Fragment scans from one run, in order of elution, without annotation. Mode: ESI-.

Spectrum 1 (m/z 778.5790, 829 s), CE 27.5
[63.9715,12]
[91.9778,40]
[246.7415,15]
[257.2281,17]
[278.0620,14]
[301.2167,100]
[305.9694,16]
[329.2491,39]
[473.5263,16]
[579.6197,17]

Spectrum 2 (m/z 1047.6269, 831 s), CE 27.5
[91.9760,41]
[112.9870,100]
[121.8664,7]
[159.1034,8]
[280.2928,8]
[365.8383,10]
[388.9853,10]
[636.2177,9]
[1040.0360,9]

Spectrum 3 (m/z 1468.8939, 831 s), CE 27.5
[101.0255,14]
[110.0264,3]
[113.0259,9]
[116.0366,7]
[119.0362,8]
[142.0526,4]
[143.0361,7]
[153.0212,3]
[154.0520,7]
[158.0470,22]
[161.0471,5]
[179.0576,5]
[186.0419,7]
[202.0740,5]
[218.0674,10]
[262.0936,11]
[306.0835,100]
[634.6141,12]
[796.6736,3]
[958.7192,13]
[1161.8032,26]
[1468.8900,95]

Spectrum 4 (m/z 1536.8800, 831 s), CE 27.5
[113.0265,7]
[123.8285,6]
[157.5125,6]
[158.0472,12]
[161.8692,6]
[184.0241,7]
[262.0933,9]
[306.0831,76]
[310.9083,6]
[328.0659,45]
[388.9140,6]
[406.3722,5]
[539.4040,6]
[634.6135,9]
[861.9519,7]
[958.7181,15]
[1161.7990,34]
[1468.8850,100]

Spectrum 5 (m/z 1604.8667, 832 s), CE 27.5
[118.2646,7]
[132.2047,7]
[147.7373,8]
[150.1540,7]
[167.5652,8]
[179.0569,9]
[236.4213,11]
[306.0833,70]
[328.0650,38]
[333.5973,13]
[393.1560,13]
[417.4872,13]
[587.2338,12]
[772.1251,15]
[958.7263,19]
[1161.8031,49]
[1468.8943,100]

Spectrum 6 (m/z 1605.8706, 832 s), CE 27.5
[112.9862,14]
[117.7523,10]
[132.1787,10]
[143.0355,12]
[158.0468,15]
[173.0302,11]
[306.0843,61]
[328.0649,36]
[336.1039,16]
[338.7350,17]
[821.0300,19]
[1162.7946,32]
[1453.5223,22]
[1468.8927,32]
[1469.9177,100]

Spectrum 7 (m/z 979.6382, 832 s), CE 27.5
[74.0627,8]
[77.8898,7]
[80.0675,6]
[91.9724,18]
[91.9787,19]
[112.9870,100]
[151.9822,7]
[198.1389,8]
[248.7295,7]
[338.7372,8]
[471.2188,8]
[551.4019,9]
[783.6371,15]
[956.9410,8]

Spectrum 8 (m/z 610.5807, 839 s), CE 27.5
[71.0456,20]
[91.9762,100]
[116.1267,26]
[267.2343,58]
[295.9072,23]
[354.3383,52]
[366.3377,51]
[408.2808,23]
[610.5757,32]

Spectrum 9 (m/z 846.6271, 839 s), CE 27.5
[67.0044,9]
[91.9727,40]
[91.9790,21]
[152.1921,10]
[281.2490,60]
[283.2634,14]
[295.2637,51]
[297.2786,16]
[331.2642,100]
[464.3134,15]
[726.7269,12]
[786.6374,17]

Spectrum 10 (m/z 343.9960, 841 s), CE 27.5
[67.0601,19]
[91.9742,100]
[256.0156,33]
[300.0067,78]
[343.9951,58]

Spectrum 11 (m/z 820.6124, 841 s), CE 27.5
[70.0368,16]
[81.8845,16]
[91.9731,68]
[151.0467,22]
[232.7692,17]
[237.1094,19]
[255.2328,100]
[269.2488,35]
[283.2653,52]
[297.2803,73]

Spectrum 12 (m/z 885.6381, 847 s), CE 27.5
[77.0176,13]
[91.9735,62]
[112.9872,100]
[139.9301,17]
[182.9998,15]
[426.0123,17]
[630.2809,16]

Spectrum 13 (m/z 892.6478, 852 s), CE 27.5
[91.9717,24]
[91.9778,45]
[110.0152,12]
[161.9384,14]
[283.2433,55]
[303.2332,46]
[327.2332,100]
[377.2054,14]
[404.9168,15]
[522.3929,29]
[546.3897,16]
[594.8674,14]
[669.1804,14]
[696.2018,15]
[724.8027,14]
[832.6162,14]

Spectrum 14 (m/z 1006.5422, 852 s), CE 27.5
[91.9775,50]
[112.9869,27]
[283.2426,32]
[327.2332,100]
[340.3594,11]
[492.3483,24]
[802.5779,36]

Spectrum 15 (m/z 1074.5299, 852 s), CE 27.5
[91.9737,100]
[91.9799,33]
[112.9872,60]
[278.2187,21]
[327.2316,98]
[331.1190,22]
[492.3469,27]
[802.5734,62]

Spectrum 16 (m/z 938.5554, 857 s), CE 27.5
[90.9963,18]
[91.9729,41]
[91.9786,48]
[112.9874,29]
[327.2336,100]
[492.3451,36]
[802.5759,40]

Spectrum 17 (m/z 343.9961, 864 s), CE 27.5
[91.9750,56]
[158.9634,22]
[227.9841,21]
[237.9607,17]
[253.1328,18]
[256.0162,47]
[300.0049,100]
[343.9965,55]

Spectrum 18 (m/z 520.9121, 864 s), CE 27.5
[57.1986,33]
[57.4523,29]
[69.5101,30]
[91.9763,100]
[112.9875,81]
[225.3888,36]
[227.9218,40]
[243.3857,45]
[318.6147,37]

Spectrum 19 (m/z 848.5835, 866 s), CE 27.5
[91.9735,23]
[120.9189,6]
[249.2628,6]
[282.2495,10]
[331.2642,100]
[436.6625,6]
[440.5004,6]
[466.3329,9]
[780.5843,12]

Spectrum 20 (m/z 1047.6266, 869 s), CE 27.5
[72.9092,7]
[91.9756,41]
[112.9868,100]
[139.8430,7]
[210.9698,8]
[224.2156,7]
[644.3663,8]
[753.7940,9]

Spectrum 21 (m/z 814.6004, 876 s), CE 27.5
[89.0250,3]
[91.9739,7]
[119.0367,3]
[264.7040,2]
[279.2331,100]
[366.8686,2]
[552.3686,4]
[571.8188,2]
[606.5834,3]
[814.5992,5]

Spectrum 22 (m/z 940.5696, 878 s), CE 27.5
[91.9754,51]
[91.9805,10]
[100.9057,10]
[112.9871,20]
[283.2440,51]
[303.2326,25]
[327.2332,100]
[343.7978,11]
[476.3505,18]
[494.3599,22]
[513.2924,12]
[541.4400,11]
[804.5926,39]
[907.2214,14]

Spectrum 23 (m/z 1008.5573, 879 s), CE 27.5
[91.9777,41]
[108.0433,15]
[112.9875,46]
[148.1053,13]
[185.0958,14]
[210.7672,15]
[283.2430,24]
[327.2336,100]
[343.0114,15]
[459.0735,16]
[494.3572,19]
[804.5946,50]
[857.5930,15]

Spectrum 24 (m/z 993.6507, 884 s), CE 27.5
[91.9759,5]
[112.9871,100]
[168.0440,2]
[180.9742,3]
[248.9790,1]
[797.6565,17]

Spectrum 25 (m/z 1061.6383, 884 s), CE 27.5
[79.0540,1]
[91.9735,7]
[112.9871,100]
[180.9744,7]
[333.2701,1]
[797.6467,3]
[801.2139,2]

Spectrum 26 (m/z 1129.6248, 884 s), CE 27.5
[91.9763,13]
[112.9872,100]
[134.9428,3]
[179.8503,3]
[180.9738,23]
[248.9605,13]
[293.7067,3]
[300.9806,3]
[318.1407,3]
[352.0767,3]
[376.3937,3]
[751.8317,3]
[1117.3147,3]

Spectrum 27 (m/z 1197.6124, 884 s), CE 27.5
[91.9737,38]
[91.9799,13]
[112.9872,100]
[140.8619,6]
[180.9741,20]
[183.0752,6]
[228.1084,7]
[248.9601,29]

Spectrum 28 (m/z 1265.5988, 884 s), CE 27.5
[91.9728,52]
[91.9790,26]
[112.9871,100]
[180.9742,23]
[184.9785,11]
[205.8551,11]
[248.9604,41]

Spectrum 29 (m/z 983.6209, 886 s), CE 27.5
[91.9773,78]
[102.9579,100]
[198.8036,19]
[207.0826,19]
[235.9516,18]
[576.9784,20]
[629.4230,20]

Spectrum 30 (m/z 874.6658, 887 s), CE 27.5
[61.9882,100]
[91.9764,29]
[94.0879,7]
[367.6817,8]
[519.8727,7]
[585.2664,7]
[585.5480,8]
[662.7077,8]
[797.6534,13]
[858.0030,7]

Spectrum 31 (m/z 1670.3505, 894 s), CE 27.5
[168.0441,6]
[797.4965,2]
[797.5376,1]
[797.6552,100]
[798.6550,1]
[1013.7545,1]

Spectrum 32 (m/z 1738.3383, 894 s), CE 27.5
[160.9355,4]
[168.0438,11]
[173.0844,3]
[189.4124,4]
[221.5359,4]
[252.9196,4]
[464.6824,6]
[504.7328,6]
[606.4670,6]
[643.5079,7]
[797.6542,100]
[798.6583,52]
[1052.5684,7]

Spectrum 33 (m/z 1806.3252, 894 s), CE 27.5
[126.9675,5]
[160.2083,7]
[167.0301,6]
[168.0444,7]
[180.9739,12]
[233.3883,8]
[307.8219,7]
[490.6408,8]
[717.4716,9]
[797.6534,100]
[798.6584,46]
[868.0734,9]

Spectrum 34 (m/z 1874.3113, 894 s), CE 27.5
[136.3070,11]
[139.6721,11]
[151.5637,13]
[180.9737,27]
[248.9615,21]
[260.1350,15]
[380.1428,20]
[414.0226,19]
[416.7205,18]
[630.5529,23]
[797.6578,100]
[798.6548,51]
[942.1728,25]
[1292.2440,31]

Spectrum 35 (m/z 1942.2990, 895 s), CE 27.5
[180.9740,78]
[243.6804,31]
[248.9610,100]
[283.0335,30]
[442.7293,36]
[496.5999,35]
[517.7435,42]
[601.3691,39]
[722.8572,43]
[797.6604,81]

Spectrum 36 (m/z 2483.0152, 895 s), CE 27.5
[198.7513,10]
[296.8990,12]
[323.8726,10]
[526.2213,13]
[797.6588,100]
[798.6578,24]
[820.8066,14]
[1277.4076,14]
[2010.4794,16]

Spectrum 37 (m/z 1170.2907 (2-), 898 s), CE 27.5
[183.0406,67]
[462.4283,87]
[507.3092,85]
[554.2693,100]

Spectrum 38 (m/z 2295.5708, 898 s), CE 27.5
[171.8196,18]
[172.5527,21]
[188.9890,23]
[195.9263,23]
[242.0217,29]
[253.6995,27]
[259.4846,29]
[275.2732,30]
[306.0831,45]
[311.2102,27]
[314.0347,31]
[315.5885,28]
[419.3633,28]
[441.6151,29]
[933.1320,38]
[1482.9008,100]
[1483.8966,51]
[2199.9883,43]

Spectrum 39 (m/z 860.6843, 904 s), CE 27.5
[62.9815,2]
[63.0688,3]
[78.9593,4]
[91.9746,11]
[142.1018,3]
[168.0442,13]
[281.2480,8]
[283.2642,38]
[309.2800,100]
[309.3158,4]
[311.2951,4]
[323.3745,3]
[482.1237,3]
[508.3401,4]
[610.0880,3]
[765.6067,3]
[799.6658,4]
[800.6632,32]

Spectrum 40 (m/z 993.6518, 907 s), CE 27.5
[72.9026,4]
[91.9764,23]
[112.9872,100]
[384.8947,4]
[442.4540,5]
[501.9237,4]
[541.8485,4]
[557.3140,5]
[797.6543,18]

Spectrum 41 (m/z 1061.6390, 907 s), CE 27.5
[91.9740,25]
[112.9871,100]
[170.8490,6]
[180.9757,9]
[409.9835,7]
[672.8276,7]
[702.2275,6]
[740.5635,7]
[1048.5896,7]

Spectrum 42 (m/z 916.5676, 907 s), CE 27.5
[91.9753,18]
[108.0102,6]
[112.9866,5]
[129.9771,12]
[133.9973,4]
[158.9559,5]
[239.3023,6]
[303.2331,100]
[494.3594,16]
[687.3254,6]
[780.5959,30]

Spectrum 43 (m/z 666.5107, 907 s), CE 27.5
[68.9414,6]
[78.9594,15]
[91.9769,22]
[99.9893,7]
[125.8521,9]
[152.9973,49]
[213.2174,10]
[241.2181,100]
[282.9567,9]
[288.2927,32]
[377.2104,24]

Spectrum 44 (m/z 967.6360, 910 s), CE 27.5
[83.1158,2]
[91.9766,11]
[112.9872,100]
[168.0445,4]
[180.9748,5]
[302.6826,2]
[771.6370,17]
[781.6375,3]

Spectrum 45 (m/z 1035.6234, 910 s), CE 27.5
[73.9234,2]
[91.9760,18]
[112.9871,100]
[180.9742,9]
[181.8131,3]
[771.6436,5]
[842.4798,3]

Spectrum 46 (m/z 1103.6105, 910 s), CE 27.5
[91.9726,12]
[91.9788,9]
[112.9871,100]
[180.9745,16]
[202.2507,4]
[221.1557,13]
[236.0839,7]
[236.1047,28]
[237.1084,6]
[248.9617,15]
[264.2614,4]
[293.1768,7]
[311.3576,5]
[384.8364,4]
[386.4164,4]
[801.8817,5]

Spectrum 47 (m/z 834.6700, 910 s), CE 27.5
[59.0592,1]
[78.9595,3]
[89.0581,2]
[91.9723,6]
[91.9783,5]
[149.8442,2]
[168.0438,12]
[187.8728,2]
[255.2331,5]
[283.2324,5]
[283.2644,100]
[311.2936,4]
[508.3417,5]
[571.7069,2]
[626.1420,2]
[772.6410,3]
[773.6412,4]
[774.6486,29]

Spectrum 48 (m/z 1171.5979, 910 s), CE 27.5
[91.9740,34]
[112.9871,100]
[128.9169,7]
[137.0159,7]
[180.9738,21]
[204.0603,8]
[248.9618,18]
[260.0788,8]
[301.0273,9]
[856.2809,10]

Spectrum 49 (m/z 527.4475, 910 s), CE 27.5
[91.9723,2]
[91.9782,2]
[142.8677,1]
[527.4468,100]

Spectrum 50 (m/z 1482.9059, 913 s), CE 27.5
[306.0855,83]
[355.6857,85]
[669.3342,83]
[870.2810,78]
[1137.0524,100]
[1275.4136,79]

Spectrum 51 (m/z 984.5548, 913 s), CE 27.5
[91.9739,98]
[108.1387,20]
[109.0031,21]
[112.9871,48]
[129.9773,23]
[152.1280,20]
[276.2665,23]
[301.0077,20]
[303.2332,100]
[328.1544,20]
[340.2993,20]
[761.2707,24]
[780.5964,47]

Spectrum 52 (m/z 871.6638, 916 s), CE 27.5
[61.9883,100]
[62.9649,3]
[91.9716,6]
[91.9779,14]
[155.8832,4]
[368.9644,5]
[797.6458,6]

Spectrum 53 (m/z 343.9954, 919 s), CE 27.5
[91.9770,69]
[256.0157,68]
[300.0048,100]
[343.9971,93]

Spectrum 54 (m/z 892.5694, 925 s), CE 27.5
[91.9756,37]
[101.1157,7]
[279.2332,100]
[449.7898,7]
[494.3610,12]
[756.5856,36]

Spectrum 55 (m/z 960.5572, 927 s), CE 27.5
[83.9349,12]
[91.9751,94]
[112.9872,21]
[217.0908,14]
[241.1791,14]
[263.0565,16]
[279.2334,100]
[756.5917,37]

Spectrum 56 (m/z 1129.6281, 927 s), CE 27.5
[83.0989,8]
[91.9718,14]
[91.9779,26]
[112.9872,100]
[180.9740,9]
[184.8082,8]
[248.9623,19]
[262.2213,8]
[875.8343,9]
[916.0696,9]

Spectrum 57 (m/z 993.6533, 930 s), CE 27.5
[91.9752,16]
[112.9872,100]
[266.1368,4]
[342.6800,3]
[390.3705,4]
[702.7441,5]
[797.6548,18]

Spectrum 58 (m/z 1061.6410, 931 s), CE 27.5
[91.9749,25]
[94.0966,3]
[112.9872,100]
[180.9746,6]
[395.3272,4]
[523.9627,5]
[745.1938,4]

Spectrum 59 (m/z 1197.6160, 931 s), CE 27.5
[91.9780,26]
[112.9868,100]
[131.8706,10]
[180.9746,33]
[248.9599,27]
[258.9767,14]
[830.3470,12]

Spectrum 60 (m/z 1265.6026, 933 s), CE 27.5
[91.9735,42]
[91.9789,16]
[112.9870,100]
[180.9741,20]
[248.9615,48]
[334.9909,12]
[335.3120,11]
[643.3421,14]
[879.5240,15]
[928.2092,14]
[989.6121,15]
[1031.6832,16]

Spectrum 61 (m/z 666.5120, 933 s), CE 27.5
[70.9819,10]
[78.9596,13]
[91.9743,31]
[148.0805,11]
[152.9968,52]
[172.1316,11]
[211.9525,12]
[241.2186,100]
[271.2308,14]
[288.2927,47]
[377.2137,23]
[456.7960,13]
[476.3175,13]
[657.2569,15]

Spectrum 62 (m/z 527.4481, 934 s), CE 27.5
[527.2830,1]
[527.3156,1]
[527.4474,100]
[527.6142,1]

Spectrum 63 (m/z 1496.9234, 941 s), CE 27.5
[154.8603,14]
[262.0926,20]
[306.0475,15]
[306.0827,87]
[358.8637,16]
[1189.8091,20]
[1398.0328,19]
[1418.0498,22]
[1496.9252,100]

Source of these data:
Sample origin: Mus musculus
Mass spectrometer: Thermo Q Exactive Orbitrap
Study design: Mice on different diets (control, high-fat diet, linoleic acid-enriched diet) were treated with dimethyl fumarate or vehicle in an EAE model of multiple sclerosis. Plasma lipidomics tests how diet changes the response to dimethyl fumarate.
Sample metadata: medium: control diet; treatment: dimethyl fumarate; material: blood plasma; chromatography: Reversed phase; Thermo Acclaim C30 (150 x 2.1mm,3um); diet: ctrl
Title: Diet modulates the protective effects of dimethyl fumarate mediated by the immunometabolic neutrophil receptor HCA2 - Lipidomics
